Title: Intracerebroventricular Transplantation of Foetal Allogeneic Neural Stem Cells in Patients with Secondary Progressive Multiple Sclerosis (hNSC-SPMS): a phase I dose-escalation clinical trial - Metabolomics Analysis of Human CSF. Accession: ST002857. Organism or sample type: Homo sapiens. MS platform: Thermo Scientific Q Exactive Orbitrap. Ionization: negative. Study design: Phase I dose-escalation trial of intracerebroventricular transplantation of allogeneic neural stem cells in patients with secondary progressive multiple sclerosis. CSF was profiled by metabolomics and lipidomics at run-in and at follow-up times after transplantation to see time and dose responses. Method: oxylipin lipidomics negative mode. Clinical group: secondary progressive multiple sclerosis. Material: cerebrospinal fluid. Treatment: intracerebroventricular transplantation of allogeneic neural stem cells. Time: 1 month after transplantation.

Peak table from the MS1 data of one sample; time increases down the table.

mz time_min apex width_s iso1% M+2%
443.0301 4.86 9.4e4 2 - -
599.0592 4.86 7.8e4 2 - -
271.2281 4.86 7.2e4 1 - -
248.9600 4.86 6.2e4 15 - -
241.4457 4.86 6.2e4 2 - -
425.0711 4.86 6.0e4 2 - -
505.0513 4.87 1.3e5 2 - -
239.6704 4.87 6.9e4 2 - -
593.1222 4.87 5.7e4 25 - -
437.0787 4.87 5.6e4 2 - -
166.2620 4.87 5.0e4 2 - -
159.8928 4.87 4.3e4 14 - -
315.0578 4.87 2.3e5 2 - -
223.3794 4.87 1.6e5 1 - -
613.0756 4.87 1.4e5 2 58 -
659.0275 4.87 8.5e4 2 - -
129.0544 4.87 7.4e4 26 - -
561.0383 4.87 4.3e4 2 - -
121.0393 4.87 4.0e4 1 - -
341.9826 4.87 2.6e4 3 - -
423.0739 4.88 1.4e5 3 40 -
137.0708 4.88 4.4e4 24 - -
155.0815 4.88 3.7e4 3 - -
199.1695 4.88 3.6e4 2 - -
269.1511 4.88 3.2e4 3 - -
102.9554 4.88 2.5e4 16 - -
114.9327 4.88 2.4e4 6 - -
127.0864 4.89 3.1e4 24 - -
215.1283 4.89 3.0e4 3 - -
423.1926 4.89 1.9e4 6 - -
299.2587 4.89 6.1e4 3 - -
222.6846 4.90 1.4e5 2 - -
451.0580 4.90 3.5e4 3 - -
159.0652 4.90 2.8e4 10 - -
144.0654 4.90 2.4e4 13 - -
142.0497 4.90 1.9e4 6 - -
226.0063 4.90 1.9e5 3 - -
227.0036 4.90 1.2e5 8 - -
301.0231 4.90 1.0e5 4 - -
483.0408 4.90 7.3e4 2 45 -
249.1492 4.90 4.7e4 3 - -
429.2970 4.90 3.8e4 1 - -
743.1399 4.90 3.6e4 14 - -
509.0642 4.90 3.1e4 2 - -
133.0493 4.90 3.1e4 8 - -
182.0814 4.90 2.9e4 2 - -
706.0548 4.90 2.4e4 2 - -
595.1214 4.90 2.2e4 23 - -
185.0422 4.90 2.2e4 12 - -
198.9409 4.90 2.1e4 4 - -
201.1126 4.90 2.0e4 22 - -
187.0968 4.91 4.4e4 24 - -
165.2632 4.91 3.0e4 2 - -
158.8920 4.91 2.5e4 16 - -
205.1078 4.91 2.4e4 7 - -
119.0337 4.91 2.3e4 3 - -
161.0809 4.91 2.2e4 8 - -
416.9805 4.91 2.0e4 5 - -
198.1128 4.91 1.8e4 6 - -
257.2122 4.91 2.4e4 4 - -
597.0809 4.92 1.9e5 2 54 33
653.3016 4.92 4.0e4 2 37 -
181.0974 4.92 2.2e4 15 - -
566.3463 4.92 4.3e4 2 47 -
369.3009 4.93 6.2e4 3 27 -
160.8917 4.93 4.4e4 5 - -
744.1403 4.93 2.2e4 22 - -
238.9312 4.93 2.0e4 12 - -
467.1234 4.94 5.5e4 4 42 -
124.0391 4.94 2.3e4 13 - -
223.1188 4.94 1.8e4 2 - -
301.0056 4.95 2.8e5 3 - -
509.1003 4.95 2.6e5 3 40 24
499.0719 4.95 2.4e5 3 37 54
419.0507 4.95 2.0e5 3 29 -
441.0325 4.95 1.5e5 3 30 19
343.0525 4.95 1.4e5 3 - -
228.9657 4.95 1.2e5 3 - -
553.1271 4.95 1.0e5 3 48 24
271.0130 4.95 5.5e4 3 - -
377.0378 4.95 5.4e4 3 - -
302.0047 4.95 5.2e4 3 - -
303.0024 4.95 4.2e4 2 - -
530.3018 4.95 3.4e4 2 - -
480.3092 4.95 3.2e4 3 - -
491.0901 4.95 2.9e4 3 42 -
567.1425 4.95 2.5e4 2 - -
503.0663 4.95 2.5e4 3 - -
345.0494 4.95 2.0e4 2 - -
229.9650 4.95 2.0e4 2 - -
526.0907 4.95 2.0e4 3 - -
645.0657 4.95 2.1e5 2 48 36
509.0082 4.95 8.3e4 2 37 33
583.0287 4.95 7.4e4 3 49 34
608.3184 4.95 5.6e4 2 26 -
635.0364 4.95 4.7e4 3 - -
347.0111 4.95 3.9e4 2 - -
637.0347 4.95 3.8e4 3 49 -
418.9590 4.95 3.8e4 2 - -
636.0369 4.95 3.2e4 2 - -
307.1949 4.95 2.9e4 3 - -
713.0537 4.95 2.0e4 2 - -
409.1357 4.95 2.0e4 3 - -
689.0923 4.95 1.9e4 2 - -
567.4378 4.96 2.8e5 4 39 6
347.2440 4.96 7.6e4 3 - -
635.4256 4.96 4.5e4 4 32 -
667.0472 4.96 3.0e4 2 54 -
585.4484 4.96 2.5e4 3 - -
337.2058 4.97 1.4e5 3 16 -
341.2696 4.97 2.7e4 3 - -
541.0359 4.97 2.1e4 5 - -
649.1074 4.97 2.0e4 2 - -
628.4989 4.97 1.8e4 3 - -
485.0375 4.97 5.4e4 3 - -
269.2122 4.98 9.8e4 14 17 -
627.4954 4.98 2.1e4 5 - -
165.0657 4.98 1.9e4 18 - -
123.0551 4.99 4.7e4 24 - -
163.0867 4.99 1.9e4 22 - -
105.0444 4.99 1.9e4 24 - -
593.4536 5.00 5.3e4 4 46 -
472.3280 5.00 3.5e4 3 - -
408.1906 5.00 2.8e4 6 - -
597.0808 5.01 1.7e5 3 51 29
423.0739 5.01 1.1e5 3 - -
643.0861 5.01 5.5e4 3 53 -
425.0708 5.01 5.5e4 3 27 -
441.0325 5.02 1.9e5 3 32 18
499.0720 5.02 1.9e5 3 38 59
377.0376 5.02 5.7e4 3 - -
727.4430 5.02 3.1e4 3 58 -
503.0666 5.02 2.3e4 2 - -
526.0911 5.02 2.2e4 2 - -
229.9650 5.02 2.0e4 2 - -
389.0575 5.02 1.9e4 2 - -
463.0953 5.02 2.9e5 2 40 24
343.0525 5.02 2.5e5 2 24 12
228.9657 5.02 1.7e5 2 - -
271.0131 5.02 1.0e5 2 - -
553.1271 5.02 8.0e4 2 - -
302.0047 5.02 7.8e4 2 - -
347.0111 5.02 5.0e4 2 - -
303.0022 5.02 4.9e4 3 - -
156.8938 5.02 3.7e4 14 - -
555.1249 5.02 2.4e4 3 - -
187.1332 5.02 2.1e4 19 - -
230.9627 5.02 1.8e4 2 - -
303.9886 5.02 1.8e4 10 - -
299.2016 5.03 2.3e5 2 23 -
255.2328 5.03 1.6e5 5 18 -
544.3853 5.03 1.2e5 3 31 -
407.1872 5.03 1.1e5 6 - -
283.2643 5.03 8.0e4 3 25 -
227.2012 5.03 5.8e4 3 - -
323.2203 5.03 3.9e4 3 - -
446.1609 5.03 2.3e4 3 - -
506.3247 5.03 2.3e4 3 - -
397.1582 5.03 2.1e4 6 - -
134.8935 5.03 1.9e4 3 - -
566.3462 5.04 2.6e5 3 30 6
347.2439 5.04 1.0e5 2 22 -
367.1891 5.04 5.3e4 2 22 -
337.2151 5.04 3.3e4 2 - -
192.9280 5.04 2.3e4 13 - -
307.1949 5.04 2.2e5 3 17 6
226.0063 5.04 2.0e5 6 8 7
483.0406 5.04 1.2e5 5 36 60
613.0750 5.04 8.3e4 3 52 41
653.4059 5.04 7.1e4 2 41 -
180.9722 5.04 5.0e4 12 - -
451.0591 5.04 3.9e4 3 - -
233.0278 5.04 3.7e4 2 - -
291.0160 5.04 3.7e4 2 - -
634.3337 5.04 3.2e4 2 - -
241.1807 5.04 3.0e4 11 - -
255.1962 5.04 2.8e4 23 - -
208.9756 5.04 2.8e4 3 - -
116.9195 5.04 2.7e4 13 - -
556.3175 5.04 2.2e4 2 - -
452.2777 5.04 2.1e4 2 - -
204.9399 5.04 2.1e4 22 - -
611.1321 5.04 2.1e4 2 - -
160.9727 5.04 2.0e4 21 - -
647.1095 5.05 2.4e5 2 56 70
509.1002 5.05 1.3e5 3 39 25
381.2316 5.05 9.7e4 3 22 -
307.0471 5.05 7.1e4 2 - -
341.2061 5.05 4.1e4 6 - -
674.1282 5.05 3.5e4 2 - -
159.0084 5.05 3.4e4 2 - -
227.1650 5.05 2.9e4 23 - -
165.0181 5.05 2.7e4 3 - -
429.2856 5.05 2.7e4 2 - -
356.1867 5.05 2.4e4 2 - -
127.0388 5.05 2.1e4 20 - -
393.1047 5.05 2.0e4 4 - -
185.0811 5.05 1.8e4 22 - -
569.0674 5.06 1.4e5 3 48 37
433.0116 5.06 6.2e4 4 36 23
